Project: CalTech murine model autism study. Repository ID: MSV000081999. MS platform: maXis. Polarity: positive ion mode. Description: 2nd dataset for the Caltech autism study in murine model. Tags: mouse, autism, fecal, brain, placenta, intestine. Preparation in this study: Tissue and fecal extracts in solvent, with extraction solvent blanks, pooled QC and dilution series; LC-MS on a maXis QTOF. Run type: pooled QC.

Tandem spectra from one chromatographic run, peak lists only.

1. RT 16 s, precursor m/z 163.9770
87.0388 [0.029]; 91.0405 [0.031]; 96.9244 [0.024]; 103.0421 [0.092]; 104.0429 [0.100]; 120.0022 [0.024]; 120.1018 [0.045]; 163.9759 [1.000]

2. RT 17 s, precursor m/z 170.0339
112.8947 [0.011]; 124.0463 [0.011]; 124.9388 [0.014]; 125.0900 [0.021]; 151.0448 [0.031]; 152.0255 [0.145]; 152.0748 [0.016]; 153.0256 [0.013]; 154.0166 [0.011]; 160.0413 [0.014]; 170.0325 [1.000]

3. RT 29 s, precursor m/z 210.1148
86.0954 [0.159]; 127.0391 [0.033]; 132.0767 [0.129]; 132.1007 [1.000]; 180.9845 [0.082]; 193.1327 [0.048]

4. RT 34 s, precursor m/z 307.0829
76.0395 [0.314]; 84.0432 [0.260]; 130.0484 [1.000]; 177.0296 [0.222]; 179.0470 [0.393]; 185.0332 [0.098]; 211.0256 [0.112]; 231.0441 [0.271]; 235.0307 [0.126]; 267.0565 [0.119]; 270.0710 [0.135]; 276.0681 [0.221]; 299.0706 [0.210]; 307.0827 [0.964]

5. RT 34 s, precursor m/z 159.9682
79.0202 [0.214]; 81.0172 [0.436]; 97.9694 [0.636]; 98.9737 [0.229]; 113.9641 [0.343]; 129.9524 [0.143]; 131.9803 [0.279]; 132.0327 [0.214]; 132.9576 [0.221]; 136.9551 [0.193]; 137.0098 [0.193]; 141.9542 [0.507]; 147.0201 [0.200]; 159.9664 [1.000]

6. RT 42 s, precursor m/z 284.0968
83.0505 [0.093]; 109.1018 [0.167]; 121.1032 [0.149]; 135.0258 [0.178]; 151.0591 [0.089]; 152.0574 [1.000]; 153.0565 [0.257]; 180.9837 [0.108]; 200.0272 [0.097]; 212.1139 [0.086]; 222.9379 [0.086]; 235.9345 [0.100]; 247.2386 [0.115]; 265.2603 [0.119]

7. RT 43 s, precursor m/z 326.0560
84.0424 [0.102]; 130.0488 [0.210]; 145.0642 [0.082]; 161.9453 [0.093]; 179.0316 [0.090]; 195.0582 [0.093]; 198.9391 [0.090]; 205.0763 [0.082]; 211.0763 [0.120]; 292.1094 [0.120]; 301.9081 [0.102]; 307.0214 [0.111]; 318.0385 [0.099]; 326.0593 [1.000]

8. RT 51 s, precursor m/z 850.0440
153.0578 [0.082]; 318.3791 [0.089]; 322.0583 [0.120]; 362.1252 [0.101]; 404.4791 [0.108]; 451.9254 [0.092]; 543.9803 [0.079]; 586.8086 [0.123]; 590.4156 [0.098]; 634.7122 [0.101]; 800.3318 [0.085]; 808.0024 [1.000]; 809.0128 [0.120]; 850.0377 [0.253]

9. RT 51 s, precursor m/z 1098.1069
160.0752 [1.000]; 161.0809 [0.043]; 177.0723 [0.056]; 177.1015 [0.989]; 178.1038 [0.115]; 850.4700 [0.030]; 855.8020 [0.031]; 923.0494 [0.034]

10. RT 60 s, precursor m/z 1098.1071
159.0344 [0.037]; 160.0751 [0.955]; 161.0795 [0.122]; 177.1014 [1.000]; 178.1028 [0.092]; 922.0203 [0.055]

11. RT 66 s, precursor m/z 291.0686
120.0833 [0.080]; 134.9415 [0.061]; 150.0530 [0.080]; 159.0267 [1.000]; 198.8896 [0.068]; 203.9733 [0.055]; 207.9942 [0.058]; 214.9177 [0.120]; 218.8714 [0.074]; 245.0372 [0.055]; 257.1369 [0.052]; 279.1924 [0.055]; 289.1694 [0.064]; 291.0717 [0.610]

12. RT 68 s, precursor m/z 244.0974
77.0399 [0.080]; 97.9914 [0.091]; 112.0469 [0.066]; 120.0792 [0.289]; 124.9961 [0.066]; 134.9039 [0.058]; 152.9545 [0.066]; 166.0864 [1.000]; 173.9839 [0.074]; 181.1304 [0.071]; 186.9273 [0.058]; 202.9777 [0.093]; 215.0259 [0.063]; 241.0060 [0.066]

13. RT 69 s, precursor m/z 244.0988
120.0815 [1.000]; 166.0882 [0.241]; 166.9974 [0.069]; 167.0867 [0.138]; 173.9837 [0.126]; 180.9879 [0.061]; 191.9973 [0.084]; 200.9899 [0.103]; 203.0307 [0.084]; 210.0926 [0.119]; 214.9372 [0.088]; 226.9810 [0.084]; 227.0925 [0.061]; 234.7854 [0.092]

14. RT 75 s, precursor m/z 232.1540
85.0281 [0.347]; 86.0201 [0.082]; 130.9912 [0.059]; 140.0023 [0.059]; 143.9946 [0.069]; 144.9800 [0.059]; 152.9563 [0.110]; 156.0918 [0.066]; 161.0081 [0.066]; 173.0780 [0.089]; 190.0206 [0.066]; 195.9110 [0.064]; 205.9903 [0.077]; 232.1564 [1.000]

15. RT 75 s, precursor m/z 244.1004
84.9601 [0.087]; 120.0816 [0.167]; 142.0336 [0.121]; 152.9086 [0.095]; 162.9721 [0.087]; 166.0851 [1.000]; 167.0677 [0.110]; 185.0103 [0.091]; 188.9734 [0.087]; 198.0123 [0.114]; 198.1256 [0.102]; 209.9253 [0.095]; 218.9225 [0.106]; 233.1063 [0.110]

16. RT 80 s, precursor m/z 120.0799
78.9842 [0.282]; 84.9610 [0.077]; 102.9674 [0.074]; 104.0137 [0.101]; 120.0801 [1.000]

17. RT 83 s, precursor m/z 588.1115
97.0286 [0.084]; 136.0611 [1.000]; 160.1999 [0.075]; 161.0476 [0.103]; 206.0086 [0.106]; 233.0874 [0.109]; 374.8755 [0.100]; 382.9890 [0.081]; 391.0966 [0.084]; 397.4115 [0.078]; 428.0384 [0.153]; 542.0495 [0.103]; 571.7888 [0.081]; 588.1146 [0.838]

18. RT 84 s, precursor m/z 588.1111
136.0613 [0.539]; 137.0405 [0.090]; 164.0790 [0.090]; 224.1012 [0.102]; 233.0791 [0.087]; 237.8448 [0.121]; 347.6559 [0.084]; 353.4141 [0.084]; 428.0317 [0.146]; 446.8547 [0.090]; 453.8562 [0.087]; 510.9270 [0.096]; 542.0646 [0.192]; 588.1037 [1.000]

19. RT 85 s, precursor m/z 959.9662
380.1085 [0.035]; 462.4129 [0.051]; 518.8317 [0.038]; 526.2490 [0.048]; 542.3141 [0.038]; 565.9207 [0.071]; 605.8924 [0.035]; 669.9818 [0.037]; 842.8856 [0.040]; 860.1093 [0.037]; 867.3392 [0.046]; 957.1148 [0.038]; 957.9822 [0.091]; 959.9702 [1.000]

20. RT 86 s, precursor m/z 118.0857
98.9737 [0.250]; 118.0872 [1.000]

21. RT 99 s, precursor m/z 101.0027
86.0904 [0.042]; 87.9309 [0.088]; 88.0204 [0.188]; 97.0303 [0.112]; 101.0032 [1.000]

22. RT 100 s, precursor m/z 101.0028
79.0193 [0.330]; 88.0180 [0.083]; 90.9454 [0.089]; 97.0294 [0.070]; 97.9879 [0.034]; 101.0035 [1.000]

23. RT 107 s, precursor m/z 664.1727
136.0631 [0.126]; 157.0474 [0.102]; 160.0437 [0.099]; 173.0372 [0.099]; 200.0229 [0.112]; 231.0627 [0.139]; 261.1262 [0.139]; 293.0945 [0.160]; 437.1541 [0.353]; 491.1562 [0.131]; 548.1644 [0.104]; 566.1960 [0.463]; 567.2162 [0.201]; 664.1735 [1.000]

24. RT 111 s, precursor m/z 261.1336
83.9042 [0.065]; 84.0799 [0.057]; 102.0612 [0.076]; 110.1073 [0.076]; 132.0979 [0.105]; 142.0956 [0.069]; 147.0453 [0.057]; 177.0841 [0.099]; 197.1033 [0.067]; 240.1451 [0.059]; 241.0825 [0.076]; 243.2085 [0.061]; 244.1260 [0.078]; 261.1312 [1.000]

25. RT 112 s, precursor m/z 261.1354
84.0434 [0.070]; 125.0688 [0.052]; 130.0480 [0.100]; 132.0785 [0.062]; 132.1008 [0.363]; 154.0585 [0.047]; 172.9455 [0.060]; 177.0960 [0.064]; 186.1367 [0.059]; 194.0755 [0.048]; 203.0580 [0.062]; 204.0154 [0.047]; 213.1226 [0.070]; 261.1367 [1.000]

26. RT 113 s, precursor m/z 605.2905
129.1027 [0.076]; 136.0736 [0.082]; 167.0785 [0.076]; 191.0800 [0.080]; 198.1258 [0.080]; 226.1168 [0.281]; 248.1232 [0.102]; 341.1756 [0.188]; 384.1345 [0.086]; 499.7906 [0.096]; 500.8067 [0.084]; 523.4280 [0.080]; 602.3180 [0.076]; 605.2880 [1.000]

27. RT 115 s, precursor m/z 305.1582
120.0806 [0.093]; 128.0686 [0.088]; 130.9805 [0.049]; 131.0337 [0.054]; 159.0271 [0.047]; 196.0222 [0.073]; 209.0867 [0.049]; 236.0950 [0.052]; 287.8465 [0.051]; 290.8997 [0.059]; 294.8129 [0.047]; 303.1317 [0.076]; 303.1567 [0.056]; 305.1556 [1.000]

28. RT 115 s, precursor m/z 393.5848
116.0731 [0.039]; 136.0626 [1.000]; 137.0638 [0.121]; 159.0789 [0.039]; 170.0172 [0.046]; 194.0815 [0.041]; 216.0704 [0.045]; 240.1323 [0.062]; 243.0920 [0.083]; 255.1699 [0.039]; 348.0711 [0.278]; 359.1276 [0.064]; 376.1069 [0.059]; 391.2190 [0.052]

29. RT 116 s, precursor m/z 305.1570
119.0562 [0.103]; 120.0795 [0.059]; 129.1025 [0.055]; 161.0865 [0.057]; 162.0019 [0.068]; 187.0503 [0.075]; 187.0898 [0.064]; 205.9197 [0.055]; 228.0691 [0.057]; 249.1222 [0.068]; 259.1554 [0.062]; 271.1757 [0.059]; 293.0399 [0.119]; 305.1588 [1.000]

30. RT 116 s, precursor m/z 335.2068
129.0985 [0.224]; 141.0971 [0.186]; 143.1166 [1.000]; 157.1326 [0.186]; 160.0752 [0.181]; 173.1353 [0.176]; 190.0302 [0.219]; 234.1173 [0.229]; 237.0356 [0.181]; 250.1567 [0.414]; 254.1586 [0.186]; 272.1780 [0.176]; 309.8334 [0.171]; 326.0444 [0.219]

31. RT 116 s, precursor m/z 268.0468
84.0823 [0.094]; 99.0705 [0.116]; 115.0510 [0.135]; 130.0480 [0.129]; 156.0810 [0.135]; 171.1028 [0.148]; 227.0994 [0.110]; 235.0044 [0.097]; 251.1483 [0.107]; 253.1348 [0.101]; 256.9617 [0.195]; 260.7885 [0.101]; 261.8054 [0.116]; 268.0468 [1.000]

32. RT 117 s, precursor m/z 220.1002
84.0797 [0.106]; 87.0425 [0.138]; 138.1007 [0.134]; 147.0709 [0.228]; 160.0370 [0.098]; 161.0931 [0.175]; 163.1003 [0.098]; 171.0660 [0.126]; 178.9522 [0.106]; 185.0331 [0.118]; 200.9756 [0.130]; 208.0807 [0.098]; 213.1227 [0.102]; 220.0980 [1.000]

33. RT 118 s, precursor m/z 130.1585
107.0150 [0.105]; 118.0063 [0.205]; 121.0052 [0.071]; 122.0148 [0.167]; 128.0198 [0.151]; 130.1595 [1.000]

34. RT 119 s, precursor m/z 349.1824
86.0975 [0.161]; 120.0798 [0.106]; 136.0609 [0.212]; 136.9739 [0.093]; 177.9596 [0.095]; 189.0551 [0.093]; 201.1109 [0.119]; 203.0588 [0.101]; 295.0741 [0.098]; 298.9791 [0.090]; 307.1779 [0.093]; 316.0963 [0.085]; 347.1181 [0.114]; 349.1795 [1.000]

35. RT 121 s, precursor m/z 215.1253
134.9830 [0.077]; 149.9421 [0.053]; 154.9994 [0.056]; 156.1331 [0.096]; 156.9571 [0.065]; 169.1287 [0.053]; 172.9742 [0.192]; 175.1184 [0.081]; 199.9862 [0.065]; 215.1224 [1.000]

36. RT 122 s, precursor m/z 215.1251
84.9586 [0.064]; 130.0670 [0.098]; 147.9690 [0.098]; 155.0818 [0.051]; 191.0899 [0.067]; 195.0327 [0.072]; 215.1237 [1.000]

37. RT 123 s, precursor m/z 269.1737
95.0481 [0.152]; 119.0510 [0.113]; 131.0838 [0.122]; 132.0976 [0.135]; 133.0988 [0.200]; 171.1025 [0.430]; 199.1736 [0.130]; 215.1396 [0.235]; 225.0092 [0.109]; 240.0621 [0.148]; 240.1453 [0.126]; 249.9079 [0.152]; 267.1236 [0.152]; 269.1723 [1.000]

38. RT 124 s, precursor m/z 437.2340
85.0491 [0.055]; 86.1006 [0.055]; 120.0802 [0.119]; 259.0772 [0.051]; 308.9594 [0.055]; 323.1262 [0.056]; 352.6997 [0.051]; 395.6819 [0.055]; 431.8200 [0.061]; 433.6997 [0.058]; 434.7794 [0.053]; 435.1975 [0.066]; 435.2442 [0.060]; 437.2348 [1.000]

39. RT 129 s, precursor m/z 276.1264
83.0870 [0.149]; 96.9934 [0.157]; 120.0804 [0.157]; 144.0701 [0.165]; 152.9915 [0.141]; 187.0396 [0.120]; 193.1442 [0.108]; 207.0491 [0.116]; 211.9865 [0.120]; 212.1095 [0.165]; 213.1868 [0.133]; 256.1408 [0.116]; 257.0753 [0.141]; 276.1252 [1.000]

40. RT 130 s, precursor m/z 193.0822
135.0445 [0.201]; 138.0912 [0.074]; 140.9830 [0.078]; 146.0547 [0.057]; 151.0340 [0.071]; 164.0288 [0.081]; 169.9596 [0.064]; 174.0311 [0.085]; 182.8803 [0.166]; 186.9360 [0.071]; 193.0842 [1.000]

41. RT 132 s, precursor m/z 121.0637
77.9964 [0.097]; 79.0215 [0.074]; 99.0242 [0.062]; 100.0144 [0.085]; 109.0188 [0.138]; 116.9720 [0.047]; 118.0237 [0.415]; 121.0633 [1.000]

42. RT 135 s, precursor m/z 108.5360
80.9920 [0.933]; 86.0062 [1.000]; 87.0036 [0.833]; 98.0181 [0.967]; 99.9469 [0.533]

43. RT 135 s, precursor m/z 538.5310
120.0794 [0.191]; 129.1006 [0.683]; 143.1164 [0.129]; 147.1078 [0.131]; 169.0949 [0.106]; 169.1345 [0.134]; 263.1777 [0.113]; 444.1746 [0.113]; 475.3208 [0.116]; 507.4988 [0.126]; 508.0347 [0.134]; 534.0278 [0.147]; 535.2856 [0.119]; 538.5308 [1.000]

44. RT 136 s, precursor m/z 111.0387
79.0175 [0.291]; 87.0044 [0.631]; 88.0238 [0.311]; 91.0213 [0.427]; 96.0104 [0.252]; 97.0270 [0.340]; 98.9959 [0.388]; 99.0136 [1.000]; 109.0351 [0.204]

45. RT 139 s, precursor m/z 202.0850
117.0564 [0.058]; 123.0525 [0.054]; 133.0485 [0.101]; 134.0561 [0.082]; 151.0708 [0.052]; 159.0676 [0.080]; 165.0948 [0.060]; 166.0715 [0.108]; 175.0613 [0.054]; 177.9549 [0.056]; 180.9845 [0.058]; 184.1271 [0.073]; 198.9980 [0.062]; 202.0868 [1.000]

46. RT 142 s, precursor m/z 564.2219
137.0746 [0.119]; 162.0282 [0.094]; 173.9939 [0.102]; 197.0132 [0.092]; 211.1184 [0.106]; 243.1284 [0.102]; 279.1442 [0.109]; 296.1213 [0.092]; 430.2539 [0.094]; 435.1718 [0.116]; 468.6667 [0.092]; 546.0186 [0.099]; 561.3178 [0.116]; 564.2286 [1.000]

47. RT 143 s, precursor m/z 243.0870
108.0435 [0.125]; 115.9977 [0.121]; 119.9188 [0.117]; 133.0597 [0.109]; 152.9882 [0.109]; 160.9925 [0.109]; 172.0842 [0.504]; 180.9823 [0.137]; 181.0445 [0.121]; 201.9904 [0.113]; 218.0478 [0.145]; 219.0331 [0.109]; 219.0887 [0.109]; 243.0855 [1.000]

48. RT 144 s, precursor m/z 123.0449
79.0549 [0.163]; 84.9581 [0.053]; 87.9925 [0.093]; 88.0115 [0.145]; 97.0050 [0.106]; 108.0921 [0.093]; 108.9540 [0.110]; 109.0381 [0.119]; 111.0393 [0.141]; 113.9648 [0.326]; 117.9114 [0.128]; 118.0420 [0.084]; 121.0183 [0.106]; 123.0457 [1.000]

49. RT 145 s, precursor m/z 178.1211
97.9844 [0.125]; 98.9830 [0.094]; 100.0713 [0.059]; 101.0035 [0.254]; 119.0499 [0.074]; 130.9994 [0.070]; 134.9551 [0.086]; 152.9659 [0.086]; 154.9349 [0.113]; 158.9590 [0.059]; 158.9925 [0.066]; 159.1087 [0.148]; 167.0381 [0.117]; 178.1250 [1.000]

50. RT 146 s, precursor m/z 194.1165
79.0263 [0.117]; 89.0580 [0.163]; 122.0350 [0.075]; 132.9616 [0.062]; 140.9980 [0.081]; 151.0045 [0.072]; 152.0722 [0.075]; 170.9639 [0.101]; 171.0697 [0.098]; 178.1309 [0.075]; 188.9693 [0.065]; 189.0521 [0.127]; 191.9884 [0.065]; 194.1154 [1.000]

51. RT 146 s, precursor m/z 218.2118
97.0992 [0.085]; 105.0329 [0.121]; 126.0544 [0.097]; 134.9568 [0.125]; 147.9918 [0.085]; 163.1058 [0.085]; 176.9983 [0.069]; 179.9488 [0.089]; 185.1510 [0.093]; 196.9575 [0.069]; 200.2023 [0.153]; 206.9269 [0.085]; 215.0202 [0.085]; 218.2089 [1.000]

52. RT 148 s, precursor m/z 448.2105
159.9808 [0.191]; 162.0219 [0.421]; 172.1194 [0.220]; 198.1428 [0.172]; 291.1747 [0.182]; 301.1572 [0.928]; 315.1419 [0.172]; 319.1763 [0.234]; 355.1839 [0.215]; 371.1044 [0.172]; 373.1700 [0.268]; 404.2400 [0.211]; 446.2721 [0.215]; 448.2082 [1.000]

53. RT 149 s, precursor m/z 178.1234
97.9893 [0.115]; 101.0005 [0.246]; 110.0174 [0.108]; 119.0478 [0.236]; 132.0088 [0.091]; 150.0153 [0.088]; 164.9842 [0.061]; 178.1198 [1.000]

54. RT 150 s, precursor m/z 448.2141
129.1096 [0.162]; 130.0477 [0.151]; 172.0634 [0.151]; 216.1460 [0.170]; 271.0611 [0.177]; 301.1600 [1.000]; 302.1504 [0.181]; 319.1664 [0.238]; 373.1750 [0.181]; 385.1580 [0.181]; 392.0187 [0.151]; 406.9458 [0.151]; 413.1914 [0.189]; 448.2084 [0.917]

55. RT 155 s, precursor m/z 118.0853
86.0035 [0.091]; 118.0864 [1.000]

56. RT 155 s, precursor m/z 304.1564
109.1037 [0.130]; 114.0569 [0.095]; 139.0212 [0.101]; 154.1028 [0.089]; 168.1397 [0.149]; 200.1651 [0.146]; 208.2281 [0.127]; 226.1232 [0.114]; 237.0798 [0.203]; 248.9226 [0.092]; 254.0035 [0.089]; 287.1229 [0.206]; 302.2361 [0.111]; 304.1562 [1.000]

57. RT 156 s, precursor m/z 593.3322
84.0785 [0.127]; 129.1023 [0.103]; 179.1390 [0.087]; 215.0721 [0.092]; 285.1576 [0.140]; 343.1651 [1.000]; 344.1707 [0.427]; 345.1725 [0.335]; 463.2266 [0.092]; 468.2565 [0.090]; 482.2627 [0.108]; 572.2432 [0.106]; 591.3203 [0.398]; 593.3389 [0.588]

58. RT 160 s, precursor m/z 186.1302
77.0012 [0.075]; 79.0195 [0.092]; 106.0655 [0.064]; 121.0424 [0.077]; 127.0953 [0.189]; 144.0391 [0.064]; 145.1050 [0.373]; 156.0667 [0.067]; 161.9691 [0.067]; 163.1130 [1.000]; 164.0264 [0.067]; 181.1225 [0.320]; 183.0776 [0.073]; 186.1297 [0.367]

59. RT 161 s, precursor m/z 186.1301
75.9546 [0.060]; 95.0111 [0.057]; 99.0619 [0.070]; 107.0507 [0.078]; 121.0723 [0.087]; 128.9536 [0.057]; 135.0457 [0.064]; 145.1081 [0.123]; 163.0761 [0.068]; 163.1132 [1.000]; 164.1164 [0.182]; 174.9835 [0.060]; 181.1230 [0.418]; 186.1292 [0.217]

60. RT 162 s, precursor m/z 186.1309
98.9823 [0.098]; 125.0313 [0.059]; 127.0922 [0.184]; 128.0997 [0.124]; 140.9925 [0.061]; 145.1023 [0.219]; 158.0194 [0.115]; 161.1028 [0.069]; 163.1146 [1.000]; 164.1157 [0.152]; 170.2011 [0.056]; 181.1224 [0.380]; 183.0229 [0.076]; 186.1296 [0.655]
